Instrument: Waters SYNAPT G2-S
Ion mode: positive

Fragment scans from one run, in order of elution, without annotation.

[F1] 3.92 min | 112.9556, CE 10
56.702 100

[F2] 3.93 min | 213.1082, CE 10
213.107 100
91.927 18
129.920 17
159.804 16
65.041 15

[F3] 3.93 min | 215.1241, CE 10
215.123 100
120.047 33
114.966 26
79.098 17
118.917 17
91.122 16
136.925 15
151.086 15
213.127 15
189.008 12
108.109 11
179.145 11

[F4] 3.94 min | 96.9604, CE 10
90.039 100
68.496 95
75.004 85
60.458 79
88.458 74

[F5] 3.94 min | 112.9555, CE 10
65.741 100
75.219 48
76.865 43
108.455 41
93.599 36
70.789 34
83.687 34
110.923 34
59.538 32
72.402 32
95.838 32

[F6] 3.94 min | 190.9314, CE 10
152.952 100
144.915 97
70.940 65
70.299 55
56.479 52
65.204 52
73.337 52
85.204 52
88.610 52

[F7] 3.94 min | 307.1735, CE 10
307.170 100
291.146 56
246.916 55
265.845 40
146.031 39
177.053 37
145.025 31
192.865 31
178.053 29
250.903 29
64.080 23
168.824 23

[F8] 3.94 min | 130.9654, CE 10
74.029 100
50.505 81
51.043 81
67.856 71
73.348 71
76.359 71
93.843 71
122.440 71

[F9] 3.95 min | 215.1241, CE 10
136.918 100
69.919 27
141.893 27
71.961 26
106.872 24
156.953 24

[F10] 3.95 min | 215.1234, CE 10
180.184 100
136.928 92
150.815 88
215.120 85
154.930 84
178.910 69
123.030 54

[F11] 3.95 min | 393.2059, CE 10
393.203 100
69.076 20
330.975 16
318.130 16
346.291 10
219.851 9
214.833 8
176.984 7
347.393 7
119.993 7
184.083 6
184.185 6
313.660 6
317.094 6
333.859 6

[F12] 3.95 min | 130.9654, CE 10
67.289 100
117.286 94
92.177 94
76.514 93
52.428 88
119.617 88
123.074 88

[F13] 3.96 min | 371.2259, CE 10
66.352 100
230.943 87
289.668 65
61.792 61
175.240 61

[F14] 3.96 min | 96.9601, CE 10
69.809 100
51.328 99

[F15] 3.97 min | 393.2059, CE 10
393.209 100
320.206 51
244.872 18
52.008 17
389.764 15
338.405 14

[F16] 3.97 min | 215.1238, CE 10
215.126 100
101.017 27
176.133 14
191.049 13
93.920 12
93.933 12
76.003 11
79.069 11
146.047 11
163.039 11

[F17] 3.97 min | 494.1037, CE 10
317.065 100
288.052 24
337.103 19
412.393 17
83.915 16
117.099 16
52.950 15
78.907 15
132.877 15
317.076 15
318.075 15
347.918 15
247.054 14
260.838 14
399.327 14

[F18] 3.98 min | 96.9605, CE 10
72.737 100

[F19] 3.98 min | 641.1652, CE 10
641.168 100
317.064 86
318.054 61
446.674 59
554.113 47
318.064 39
587.372 37
479.112 31
588.800 31
125.880 29
376.884 29
396.915 29
398.244 29
481.165 29
352.113 27
375.004 27
460.685 27
531.741 27

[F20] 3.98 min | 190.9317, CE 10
53.962 100
107.133 78
127.906 78
128.913 78

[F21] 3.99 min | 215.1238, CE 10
215.125 100
199.918 24
136.918 23
120.952 18
158.016 16

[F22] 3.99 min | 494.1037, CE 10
494.109 100
125.954 77
300.977 70
347.046 61
203.031 57
317.072 52
349.021 52
355.727 34
368.826 34
99.957 32
217.044 32
302.144 32
426.817 32

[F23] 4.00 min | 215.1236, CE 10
215.126 100
82.004 27
155.051 27
193.219 25
118.929 24
111.979 19
193.956 18
78.897 11
60.071 10

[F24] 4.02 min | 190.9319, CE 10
107.049 100
127.051 70
79.975 49
141.950 49

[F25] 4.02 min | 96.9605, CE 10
83.833 100
75.322 94
62.994 88
79.492 88

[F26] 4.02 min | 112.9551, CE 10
50.130 100
74.879 100
95.356 100
73.516 93

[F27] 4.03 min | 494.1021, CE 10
229.804 100
317.063 78
158.147 65
487.172 65
114.940 61
135.126 61

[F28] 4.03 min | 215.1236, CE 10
215.121 100
154.823 12
74.083 10
204.829 10
55.011 10
98.023 10
207.866 10

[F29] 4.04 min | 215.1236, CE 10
215.123 100
144.080 26
186.079 19
77.035 15
199.772 12
136.925 12
94.876 7
156.846 7
124.952 7
139.100 7
70.021 6
79.880 6
193.084 6
202.009 6

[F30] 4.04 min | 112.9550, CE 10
98.649 100
97.292 99
65.220 93
65.928 93
